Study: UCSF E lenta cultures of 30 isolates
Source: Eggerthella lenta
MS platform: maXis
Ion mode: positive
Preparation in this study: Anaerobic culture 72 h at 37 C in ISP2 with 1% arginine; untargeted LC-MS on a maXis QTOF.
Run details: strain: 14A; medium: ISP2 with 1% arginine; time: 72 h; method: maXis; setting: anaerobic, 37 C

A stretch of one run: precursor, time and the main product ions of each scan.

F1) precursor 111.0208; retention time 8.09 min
{78.9986(25), 79.9978(9), 83.9973(11), 87.0037(6), 88.0047(100), 89.0034(9), 91.0084(2), 93.0019(7), 93.0704(2), 95.9863(2), 96.0085(5), 97.0099(67), 97.9513(2), 98.0082(26), 100.0132(28), 101.0140(3), 101.9949(2), 105.9856(2), 106.0165(23), 107.0114(7), 109.0186(7)}

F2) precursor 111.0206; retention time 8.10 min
{78.9995(29), 79.9971(5), 83.9970(16), 87.0055(2), 88.0050(72), 89.0042(9), 90.0011(2), 91.0047(4), 91.9967(3), 93.0028(2), 94.0001(2), 96.0083(5), 97.0108(100), 98.0037(21), 100.0104(8), 100.9577(2), 101.0124(11), 106.0162(15), 107.0133(12), 109.0198(10), 111.0189(2)}

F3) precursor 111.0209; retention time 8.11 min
{78.9993(28), 79.9965(8), 83.9980(9), 87.0037(5), 88.0045(100), 89.0022(11), 90.0023(2), 92.0023(1), 93.0040(3), 97.0098(85), 98.0041(23), 98.9996(1), 99.0340(2), 100.0139(18), 101.0123(10), 106.0151(28), 107.0118(2), 107.1151(2), 109.0197(12)}

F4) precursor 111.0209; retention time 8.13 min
{77.9983(2), 78.9995(34), 79.9963(7), 82.9969(2), 83.9966(5), 84.0147(2), 84.9949(6), 87.0059(4), 88.0048(100), 89.0027(20), 91.0092(2), 93.0032(4), 96.0094(6), 97.0100(97), 98.0047(31), 98.9980(6), 100.0152(14), 101.0104(6), 106.0153(34), 107.0139(8), 109.0186(16), 111.0170(2)}

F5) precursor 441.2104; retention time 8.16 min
{97.0977(19), 99.0462(39), 123.0426(100), 137.0556(38), 137.1393(20), 138.0741(18), 147.1152(26), 163.0423(23), 181.0854(34), 189.0076(20), 189.0941(21), 193.0787(40), 195.1068(18), 197.0817(26), 209.0784(40), 256.0705(19), 297.1128(26), 311.1479(36), 323.1508(23), 361.2745(19), 439.1714(23), 439.2231(43)}

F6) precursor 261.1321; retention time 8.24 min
{84.0436(14), 119.0831(11), 143.0551(10), 145.9876(14), 153.1302(11), 163.0607(16), 166.9404(17), 175.0046(8), 175.1031(8), 184.0611(13), 207.0631(8), 207.8925(14), 210.8857(13), 220.8863(9), 231.0487(14), 231.0821(14), 238.0342(17), 243.8862(7), 256.2006(5), 261.1329(100)}

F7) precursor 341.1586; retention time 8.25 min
{99.0769(20), 113.0596(39), 121.1015(22), 123.0098(17), 123.0390(16), 137.0594(41), 145.1047(17), 153.1323(18), 181.0873(25), 191.0696(29), 197.0862(20), 198.0510(16), 209.0806(30), 211.0965(16), 255.1286(24), 265.1037(39), 273.0300(16), 338.2030(17), 339.1362(22), 339.1883(34), 339.3526(18), 341.1556(100)}

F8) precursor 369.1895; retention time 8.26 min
{91.0581(42), 109.1005(21), 121.0605(22), 123.0420(100), 124.0890(18), 137.0589(24), 139.0722(24), 152.9546(21), 153.0659(18), 179.1039(17), 181.0677(26), 195.1023(23), 197.0763(34), 210.0931(22), 221.1129(21), 237.1244(21), 253.1470(21), 255.1236(31), 289.1719(19), 321.1307(20), 367.1694(98), 369.1896(47)}

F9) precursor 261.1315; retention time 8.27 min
{91.0590(20), 101.0601(12), 115.9645(14), 117.9943(14), 139.0691(10), 146.9758(10), 152.9994(12), 158.9942(9), 160.9539(12), 170.0748(5), 183.1019(13), 184.0757(11), 185.0296(13), 185.9300(10), 193.0037(11), 202.8605(11), 210.8902(13), 215.0119(13), 227.1332(9), 232.8640(13), 259.0167(8), 261.1323(100)}

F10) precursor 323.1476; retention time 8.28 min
{101.0574(23), 112.0551(17), 113.0642(25), 126.9682(16), 131.9591(15), 133.1071(14), 139.1754(18), 163.0716(14), 169.0487(14), 181.0859(31), 191.0743(22), 191.1437(14), 209.0864(16), 215.8978(16), 243.8806(21), 261.8947(19), 280.2035(15), 305.1590(18), 321.1174(16), 321.1705(18), 321.2053(29), 323.1508(100)}

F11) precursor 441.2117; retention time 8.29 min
{83.0844(24), 109.1051(26), 123.0430(100), 137.0591(58), 163.0730(21), 165.0497(21), 167.0621(16), 181.0535(23), 193.0874(17), 195.0658(16), 197.0773(40), 209.0717(19), 223.0927(35), 235.1237(26), 251.1292(34), 255.1305(21), 269.1581(17), 363.3215(20), 438.4978(25), 439.2000(22), 439.2452(47), 441.2074(47)}

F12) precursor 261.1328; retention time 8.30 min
{109.1004(8), 114.0596(9), 117.9607(7), 119.0886(10), 132.1014(6), 164.9836(12), 167.1059(5), 168.9527(3), 174.9870(5), 185.8715(8), 189.0927(7), 196.9806(4), 223.0930(7), 235.8965(7), 241.8641(11), 261.1320(100)}

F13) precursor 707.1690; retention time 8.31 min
{113.0608(4), 123.0409(10), 179.0651(4), 181.0833(6), 183.0713(4), 197.0780(4), 207.0340(7), 208.0373(4), 209.0190(4), 225.0422(8), 226.0476(4), 267.0057(6), 268.9928(4), 285.0111(4), 299.0612(4), 339.1324(4), 345.1553(4), 371.1026(6), 372.1009(10), 397.1864(4), 419.2090(4), 707.1647(100)}

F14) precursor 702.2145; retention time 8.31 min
{123.0426(31), 149.0432(31), 167.0574(34), 191.0045(27), 197.0811(39), 207.0343(22), 223.0625(47), 225.0440(29), 248.9891(35), 281.0518(62), 285.0130(35), 297.0840(31), 299.0639(56), 355.0724(60), 355.1100(23), 356.0843(33), 357.0685(25), 371.0975(100), 372.1085(23), 445.1117(26), 699.3358(43), 699.3859(24)}

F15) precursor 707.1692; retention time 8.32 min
{121.0609(10), 123.0825(7), 138.0675(7), 149.1342(7), 197.0795(12), 223.0637(10), 295.1527(7), 301.0562(10), 309.1793(7), 329.1612(14), 345.1753(8), 356.0659(11), 371.0973(9), 372.1136(8), 385.1757(8), 387.2085(8), 553.8380(7), 622.0299(10), 705.3536(7), 705.3732(9), 705.4545(9), 707.1695(100)}

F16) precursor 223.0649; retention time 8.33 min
{97.0282(27), 97.0664(29), 102.9506(31), 111.0469(32), 113.0640(30), 114.9809(30), 116.9733(75), 123.0424(38), 130.9656(28), 133.0134(37), 138.9704(32), 151.0282(28), 153.0503(33), 159.9475(27), 191.0028(52), 192.9983(30), 194.9959(32), 200.9731(100), 205.1560(27), 207.0354(79), 209.0108(39), 223.0672(93)}

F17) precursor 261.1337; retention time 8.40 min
{110.1046(13), 111.1186(10), 131.0721(12), 134.0808(6), 149.0949(8), 158.1149(13), 158.9458(12), 167.1061(8), 174.9902(10), 176.0094(8), 181.9500(7), 194.0916(7), 196.1438(11), 203.1811(9), 203.9913(9), 223.2095(8), 230.8603(10), 231.8995(8), 233.9085(8), 243.1071(7), 254.8970(7), 261.1320(100)}

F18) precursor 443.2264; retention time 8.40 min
{113.0627(17), 123.0432(100), 165.0564(17), 178.0926(23), 181.0844(23), 183.0634(21), 223.1049(20), 237.1159(53), 239.0853(37), 252.1304(17), 255.1180(43), 267.1198(17), 269.1355(17), 311.1519(29), 326.9654(17), 353.1401(29), 367.1818(18), 417.2188(22), 423.3834(18), 441.2073(35), 441.2510(27), 443.2223(82)}

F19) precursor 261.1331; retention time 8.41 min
{85.0828(7), 95.0815(8), 112.0868(10), 121.1037(10), 123.0799(8), 125.0590(4), 137.0971(5), 151.0226(8), 182.9704(9), 185.8787(4), 200.9950(11), 209.1227(9), 217.0419(7), 221.1536(8), 231.0208(11), 238.8822(7), 243.0525(6), 244.2111(8), 261.1349(100)}

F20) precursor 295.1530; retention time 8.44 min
{85.0647(10), 95.0492(10), 97.0667(10), 101.0580(10), 121.1124(11), 123.0429(30), 137.0552(43), 139.0731(21), 140.0817(12), 142.9708(10), 168.9816(13), 208.1024(11), 221.0853(13), 221.1166(11), 235.1341(18), 237.1075(39), 274.0359(13), 283.0354(27), 293.1415(24), 293.1745(49), 293.2046(12), 295.1526(100)}

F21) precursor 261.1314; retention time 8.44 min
{84.9579(8), 102.9431(6), 105.0715(5), 116.9881(7), 123.0783(8), 132.9632(9), 133.9894(7), 145.0394(7), 145.1000(7), 167.0724(8), 175.0871(8), 177.9954(7), 187.0011(9), 189.1304(7), 223.0204(7), 237.9971(8), 245.1136(6), 245.8779(7), 261.1314(100)}

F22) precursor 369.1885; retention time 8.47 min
{95.0473(29), 97.0645(14), 111.0787(17), 123.0420(69), 123.0791(24), 125.0211(18), 125.0617(18), 137.0568(58), 137.0977(18), 139.0794(27), 177.0935(16), 179.0714(26), 179.1037(14), 197.0760(30), 209.0777(19), 221.0730(15), 221.1113(15), 237.1168(68), 238.1145(24), 265.1400(18), 367.1736(100), 369.1863(80)}

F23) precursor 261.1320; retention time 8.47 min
{97.0645(9), 116.0481(9), 123.0442(11), 133.9743(8), 142.9926(4), 143.0798(5), 146.9957(10), 159.1194(10), 165.0087(6), 180.1736(8), 189.0691(5), 189.1035(3), 190.9989(4), 207.1371(5), 215.0142(8), 231.8730(8), 249.8918(5), 261.1346(100)}

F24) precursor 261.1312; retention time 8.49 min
{102.0635(8), 118.9839(6), 138.1099(4), 142.0339(8), 147.1218(10), 148.0069(5), 163.1098(10), 173.9513(5), 174.0038(9), 174.9846(8), 177.0949(8), 185.1158(6), 189.0671(7), 202.0290(14), 207.0351(4), 207.1249(9), 215.8855(6), 223.0688(7), 227.1283(5), 254.1300(3), 254.2781(5), 261.1287(100)}

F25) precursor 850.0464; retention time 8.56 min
{123.0411(7), 124.0876(4), 165.9418(4), 182.0851(4), 182.9695(6), 183.9513(3), 197.0798(8), 223.0959(6), 225.9336(4), 227.9273(4), 228.9122(7), 247.9355(4), 251.0983(5), 285.1272(4), 317.9428(4), 319.9356(5), 323.9548(4), 655.9791(4), 675.9799(11), 807.9984(100), 809.0059(15), 850.0590(12)}

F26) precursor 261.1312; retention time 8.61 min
{81.0674(10), 88.0475(9), 105.0744(9), 115.9642(5), 123.0813(8), 140.9911(5), 149.1331(11), 155.9787(7), 163.1035(5), 184.0156(7), 189.0673(6), 191.0171(8), 204.0677(11), 204.9770(8), 205.8874(9), 213.0189(9), 215.0348(9), 221.1001(5), 244.1394(7), 261.1320(100)}

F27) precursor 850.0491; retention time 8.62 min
{181.0786(6), 207.0991(6), 209.0778(5), 212.9147(10), 215.9712(6), 221.1179(5), 223.0959(4), 227.9282(5), 228.9093(6), 245.9422(9), 247.9361(7), 248.9156(7), 269.1366(6), 319.9323(9), 377.1935(7), 471.9568(5), 495.2745(5), 655.9751(10), 675.9847(27), 808.0012(100), 809.0189(16), 850.0591(13)}

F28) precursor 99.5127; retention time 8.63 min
{78.9979(22), 83.9934(5), 88.0051(100), 89.0008(7), 96.0170(11), 97.0094(61), 98.0071(28)}

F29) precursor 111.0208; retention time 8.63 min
{78.9669(2), 78.9988(44), 79.9981(7), 83.0512(4), 83.9967(16), 84.9465(3), 84.9949(4), 88.0041(100), 89.0033(26), 91.0091(5), 92.0042(3), 92.9995(2), 97.0099(87), 98.0073(22), 98.9607(2), 98.9760(2), 98.9957(3), 99.0081(2), 100.0135(14), 106.0140(23), 107.0115(2), 109.0200(6)}

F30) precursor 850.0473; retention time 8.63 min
{123.0410(6), 175.9906(6), 184.0055(4), 197.0799(5), 227.9290(8), 245.9411(5), 263.1282(4), 283.1151(4), 311.1508(7), 319.9298(5), 320.9183(6), 415.1893(4), 543.9702(5), 563.9765(7), 564.9903(4), 675.9871(9), 808.0009(100), 808.9965(19), 810.0109(6), 846.0756(5), 847.4031(5), 850.0547(12)}
